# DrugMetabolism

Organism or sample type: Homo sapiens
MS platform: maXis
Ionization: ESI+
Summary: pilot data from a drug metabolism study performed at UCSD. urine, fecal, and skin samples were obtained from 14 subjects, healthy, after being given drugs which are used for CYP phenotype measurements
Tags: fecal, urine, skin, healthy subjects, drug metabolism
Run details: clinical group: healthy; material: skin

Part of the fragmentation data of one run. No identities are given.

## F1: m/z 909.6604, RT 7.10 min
99.0760:24 108.0816:33 115.0719:36 117.0884:85 137.1052:35 166.1277:27 175.1313:100 233.1728:90 262.1926:32 291.2159:36

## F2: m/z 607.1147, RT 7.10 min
108.0824:63 115.0701:36 117.0875:100 137.1025:28 157.1135:15 166.0894:16 175.1300:71 195.1461:19 233.1745:15 605.5203:17

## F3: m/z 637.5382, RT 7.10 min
99.0783:3 124.0789:3 217.1019:5 227.2084:3 297.1286:3 325.1989:11 337.1087:11 447.3002:3 635.5273:4 637.5364:100

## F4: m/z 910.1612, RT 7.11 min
99.0773:49 101.0937:45 115.0708:42 117.0873:78 157.1212:51 166.1255:48 175.1316:100 233.1736:94 262.1934:51 291.2180:93

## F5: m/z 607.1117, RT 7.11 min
101.0919:22 108.0828:53 115.0691:17 117.0874:100 137.1019:18 175.1324:38 233.1734:19 365.1437:20 541.4067:15 605.5106:25

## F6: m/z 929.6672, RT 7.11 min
117.0874:33 175.1322:34 505.3357:31 563.3675:24 621.4205:31 679.4585:22 737.4941:30 795.5375:29 853.5871:27 929.6635:100

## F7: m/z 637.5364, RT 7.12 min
117.0849:3 173.1111:3 217.0942:3 233.1738:4 235.1646:2 325.1970:11 337.1019:6 635.5256:3 635.5880:3 637.5389:100

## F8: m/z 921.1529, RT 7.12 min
175.1313:74 186.1231:89 215.1432:90 233.1719:63 244.1669:100 273.1861:94 302.2058:83 447.2918:62 679.4614:72 917.1224:65

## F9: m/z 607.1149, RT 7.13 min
87.0387:22 99.0753:27 108.0820:46 115.0717:32 117.0866:100 137.1045:64 175.1307:46 204.1548:25 233.1749:46 605.5128:25

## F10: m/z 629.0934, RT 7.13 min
87.0396:7 117.0876:10 186.1217:8 193.7725:6 203.0911:19 232.1087:6 505.3323:7 621.4155:7 626.4940:6 629.0967:100

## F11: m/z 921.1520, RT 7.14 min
117.0876:63 175.1302:59 186.1229:61 215.1439:59 244.1652:87 273.1866:100 302.2094:49 505.3389:50 621.4226:51 679.4587:47

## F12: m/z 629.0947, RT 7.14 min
117.0863:23 193.7712:11 203.0874:7 247.8269:8 262.1238:8 291.2119:8 319.1790:11 328.1812:7 447.2876:7 629.0927:100

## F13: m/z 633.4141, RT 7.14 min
203.0924:36 262.1286:29 283.2633:72 597.3094:39 621.4266:46 629.4263:29 629.7596:57 630.0947:35 630.9508:33 633.4113:100

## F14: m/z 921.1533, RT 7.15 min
117.0877:85 175.1316:90 186.1213:96 215.1445:81 244.1649:83 273.1869:100 302.2079:72 331.2284:73 447.2964:72 679.4598:80

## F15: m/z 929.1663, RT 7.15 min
117.0860:16 505.3276:19 563.3715:35 621.4153:26 679.4559:37 737.5039:21 795.5464:24 853.5870:19 911.6236:19 929.1638:100

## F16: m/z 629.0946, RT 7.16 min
108.0789:6 117.0867:14 155.0786:6 174.0701:6 175.1285:6 213.1164:7 328.1798:8 447.2933:6 467.8174:6 629.0938:100

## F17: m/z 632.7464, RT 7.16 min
87.0432:8 117.0876:8 423.1922:9 505.3415:16 563.3851:9 629.0930:71 629.4296:100 629.7588:42 630.1023:16 632.7473:40

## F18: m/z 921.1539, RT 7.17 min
117.0864:62 175.1302:57 186.1229:60 215.1442:55 233.1732:45 244.1651:73 273.1880:100 302.2078:88 331.2310:55 737.5004:50

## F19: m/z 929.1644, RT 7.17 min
244.1648:19 389.2597:13 447.2909:13 563.3788:23 621.4185:28 679.4569:35 737.5012:24 795.5508:27 927.1835:15 929.1594:100

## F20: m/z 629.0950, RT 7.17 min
99.0769:8 117.0863:11 174.0713:7 203.0893:7 232.1131:12 233.1148:6 283.2662:8 290.1545:7 563.3683:7 629.0950:100

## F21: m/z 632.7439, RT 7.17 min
117.0840:20 261.1393:11 283.2613:21 563.3804:14 628.7599:16 629.0945:100 629.4272:86 629.7589:45 630.1054:21 632.7521:21

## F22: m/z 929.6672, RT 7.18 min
117.0895:11 273.1865:10 447.2882:14 563.3863:12 679.4582:14 737.4971:12 795.5449:11 911.6243:9 926.6896:14 929.6701:100

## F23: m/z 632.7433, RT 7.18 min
283.2644:20 447.2946:14 563.3770:12 628.7615:13 629.0980:74 629.4275:100 629.7587:30 630.4447:19 630.9489:10 632.7496:23

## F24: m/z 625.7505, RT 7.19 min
393.9734:3 413.9746:3 475.9948:3 477.9897:4 540.0081:9 541.0062:3 622.0300:100 623.0325:78 623.5189:4 624.0331:15

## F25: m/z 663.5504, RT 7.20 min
283.2667:11 365.1349:10 495.2672:8 551.3198:8 552.3284:4 577.3979:5 583.3826:5 607.3676:4 608.3981:7 663.5519:100

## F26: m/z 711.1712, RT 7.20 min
117.0880:50 166.1240:30 175.1303:30 233.1795:29 365.1379:100 366.1368:46 707.5846:54 708.5952:30 709.4985:24 709.5709:37

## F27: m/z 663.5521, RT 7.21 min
261.1414:4 280.2626:5 337.1080:4 365.1337:4 366.1533:4 536.8322:3 551.3267:4 607.3880:4 608.3917:4 663.5533:100

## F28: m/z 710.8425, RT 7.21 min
108.0819:10 117.0854:11 137.1021:14 175.1291:12 186.1193:11 215.1424:13 365.1354:100 366.1423:22 707.5831:25 708.5872:25

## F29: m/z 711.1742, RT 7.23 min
108.0828:17 115.0741:13 117.0868:37 186.1224:16 365.1381:100 366.1424:31 707.5818:48 708.5813:19 709.4965:22 709.5535:23

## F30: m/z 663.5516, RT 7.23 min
217.1062:4 283.2655:3 337.1012:3 362.8721:3 365.1387:4 495.2585:3 496.2778:3 551.3304:4 607.3848:5 663.5525:100

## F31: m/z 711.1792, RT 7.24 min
99.0763:39 108.0823:58 117.0880:65 166.1246:30 195.1466:37 291.2164:29 365.1373:100 366.1375:76 707.5763:62 708.5833:45

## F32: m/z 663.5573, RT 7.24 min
233.1506:3 255.2342:3 283.2654:3 326.2016:4 495.2673:4 570.9841:4 607.3979:6 661.5411:4 661.9725:3 663.5539:100

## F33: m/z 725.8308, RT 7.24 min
99.0755:20 115.0698:14 261.1307:16 380.2436:14 495.2673:12 551.3195:15 607.3921:25 663.4473:16 664.4598:15 725.8280:100

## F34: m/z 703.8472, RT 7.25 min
87.0384:8 108.0829:18 117.0869:24 137.1041:20 166.1265:10 175.1344:21 195.1492:8 233.1734:16 365.1368:100 366.1397:12

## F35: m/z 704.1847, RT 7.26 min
108.0838:12 115.0712:14 117.0866:21 137.1045:32 175.1312:23 233.1767:29 309.2777:19 365.1394:100 366.1377:12 555.6647:11

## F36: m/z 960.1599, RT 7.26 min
133.9674:13 177.1221:11 348.2536:15 355.0648:10 620.3988:12 793.4854:11 957.1862:20 957.6812:20 958.1835:15 960.1586:100

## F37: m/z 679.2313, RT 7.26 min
115.0722:2 283.2632:3 337.1046:44 338.1075:16 365.1353:100 366.1418:18 367.1345:3 677.5220:2

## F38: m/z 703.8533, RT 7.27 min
108.0834:9 115.0718:10 117.0868:22 137.1036:19 175.1291:18 233.1727:17 309.2758:10 365.1357:100 366.1390:20 425.3077:10

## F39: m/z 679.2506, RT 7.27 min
233.1701:2 337.1053:50 338.1090:19 365.1352:100 366.1380:30 664.4597:3

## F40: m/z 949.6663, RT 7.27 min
99.0742:27 117.0873:29 215.1448:40 233.1749:31 331.2285:29 389.2680:35 945.6431:79 946.1377:100 946.6392:42 947.1343:33

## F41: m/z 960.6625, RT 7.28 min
101.0911:6 206.1357:5 215.1353:6 224.1696:5 957.1562:7 957.6805:10 957.7324:5 958.1908:15 958.6741:24 960.6581:100

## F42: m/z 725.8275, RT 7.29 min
115.0707:20 175.1339:14 247.8301:16 380.2410:14 438.2870:14 495.2745:15 496.3215:16 663.4537:31 664.4679:17 725.8311:100

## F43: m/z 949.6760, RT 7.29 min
99.0767:27 157.1202:31 175.1322:36 233.1741:29 331.2238:38 389.2706:33 854.5968:33 945.6380:85 946.1406:100 946.6437:53

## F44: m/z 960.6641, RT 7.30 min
81.0265:5 101.0912:4 157.1193:6 206.1410:4 795.5320:3 957.1834:6 957.6868:5 958.1816:15 958.6906:12 960.6655:100

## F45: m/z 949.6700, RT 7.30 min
99.0763:41 101.0921:47 117.0869:44 215.1446:49 621.4219:39 679.4608:51 945.6461:89 946.1442:98 946.6486:100 947.1484:60

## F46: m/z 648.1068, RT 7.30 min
137.1010:2 149.1238:2 213.1136:2 232.1124:4 337.1054:100 338.1108:10 645.4516:2 648.1102:11

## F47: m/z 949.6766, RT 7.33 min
117.0877:45 244.1642:48 621.4206:36 679.4625:47 737.4988:53 738.4996:45 911.6232:33 945.6454:48 946.1306:100 946.6364:48

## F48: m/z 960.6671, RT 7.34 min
117.0890:2 447.2898:3 561.3665:2 621.4174:2 679.4549:6 737.5132:2 795.5484:4 958.1787:11 958.6888:7 960.6626:100

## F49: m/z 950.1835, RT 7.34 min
117.0862:88 215.1433:56 302.2105:71 563.3821:56 679.4589:58 737.5047:100 795.5457:62 945.6361:74 946.1439:55 946.6431:55

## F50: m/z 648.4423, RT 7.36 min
117.0883:6 175.1364:5 193.7709:3 337.1049:100 338.1091:12 339.1086:2 648.4410:51

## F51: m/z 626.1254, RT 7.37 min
108.0807:5 117.0875:12 166.1268:4 175.1307:11 233.1728:5 540.0100:3 541.0101:7 622.0332:10 623.0309:100 624.0347:17

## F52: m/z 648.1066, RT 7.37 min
137.1045:6 166.1256:5 175.1359:3 203.0899:6 213.1215:4 233.1757:4 310.1925:4 337.1042:100 338.1085:19 648.1074:90

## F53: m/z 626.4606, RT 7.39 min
99.0770:6 108.0820:9 117.0888:23 137.1043:6 175.1309:18 233.1712:9 541.0068:11 559.0231:6 623.0324:100 624.0298:24

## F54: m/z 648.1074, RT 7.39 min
137.1041:4 175.1319:5 215.1393:3 232.7999:3 233.1704:4 249.0633:4 337.1055:88 338.1120:7 505.3348:3 648.1078:100

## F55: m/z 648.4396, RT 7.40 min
117.0881:4 137.1030:3 175.1306:7 213.1199:4 214.1196:4 337.1053:100 338.1102:14 380.2562:2 505.3293:3 648.4421:83

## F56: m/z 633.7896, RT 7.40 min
81.0245:39 108.0820:99 117.0877:77 137.1036:83 166.1265:73 175.1304:79 233.1752:83 389.2513:31 447.2920:100 505.3342:43

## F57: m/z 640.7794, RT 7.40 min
247.8269:54 325.1992:36 337.1044:47 380.2457:49 389.2549:49 409.2694:54 438.2878:100 447.2936:35 467.3118:61 621.4191:40

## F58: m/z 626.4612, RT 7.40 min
87.0382:11 108.0828:13 115.0710:8 117.0877:25 137.1040:8 166.1247:7 175.1316:17 233.1744:11 623.0314:100 624.0331:28

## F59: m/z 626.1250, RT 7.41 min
99.0761:6 108.0811:9 117.0869:11 137.1040:10 175.1310:16 233.1727:8 541.0117:6 622.0297:11 623.0291:100 624.0329:22

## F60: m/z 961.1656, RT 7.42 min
677.4481:1 679.4646:1 737.5001:2 911.6406:1 958.1403:1 958.1913:4 958.6906:5 959.1894:2 959.6439:2 961.1647:100

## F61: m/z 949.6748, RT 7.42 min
101.0908:66 175.1302:100 244.1633:92 447.2919:87 563.3738:87 621.4218:93 679.4637:83 737.5011:87 795.5418:69 853.5844:69

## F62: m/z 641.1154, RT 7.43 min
81.0253:54 99.0771:49 175.1330:49 247.8303:81 267.1781:72 273.1853:100 325.2072:55 380.2452:80 438.2855:71 467.3127:61

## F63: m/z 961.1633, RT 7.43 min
679.4662:1 737.5003:2 853.5753:1 957.6608:1 958.1824:4 958.6899:2 959.1880:3 959.3074:1 959.6559:2 961.1659:100

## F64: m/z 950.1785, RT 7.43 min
117.0885:57 175.1333:55 186.1233:61 215.1438:79 273.1885:100 302.2087:82 505.3308:62 679.4624:68 737.4995:72 795.5484:74

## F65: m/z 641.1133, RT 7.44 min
244.1643:35 247.8274:100 267.1759:38 305.8722:29 389.2531:66 409.2662:45 438.2859:76 438.7908:37 447.2932:40 467.8077:31

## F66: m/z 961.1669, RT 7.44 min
505.3341:1 563.3718:1 679.4568:2 795.5697:1 851.5557:1 891.1454:1 958.1956:3 958.6849:4 959.1918:3 961.1656:100

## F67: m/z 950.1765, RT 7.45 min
117.0864:81 244.1668:64 273.1866:58 302.2125:60 331.2259:86 389.2631:55 621.4181:60 679.4565:90 737.4969:62 795.5474:100

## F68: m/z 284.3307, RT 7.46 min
150.9659:3 207.8718:3 215.8851:3 217.8686:3 233.9044:3 235.8898:3 259.8943:5 261.8957:14 279.9045:12 284.3302:100

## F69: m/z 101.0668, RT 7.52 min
90.9427:7 98.0085:11 101.0664:100

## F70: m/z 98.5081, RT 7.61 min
77.9938:14 87.0002:100 87.9990:23 90.9456:8 96.0048:36 97.0019:6

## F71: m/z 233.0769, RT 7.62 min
105.0295:15 144.9549:3 195.8974:3 195.9837:3 209.8916:3 212.9436:3 215.0289:6 218.0703:7 229.9447:3 233.0770:100
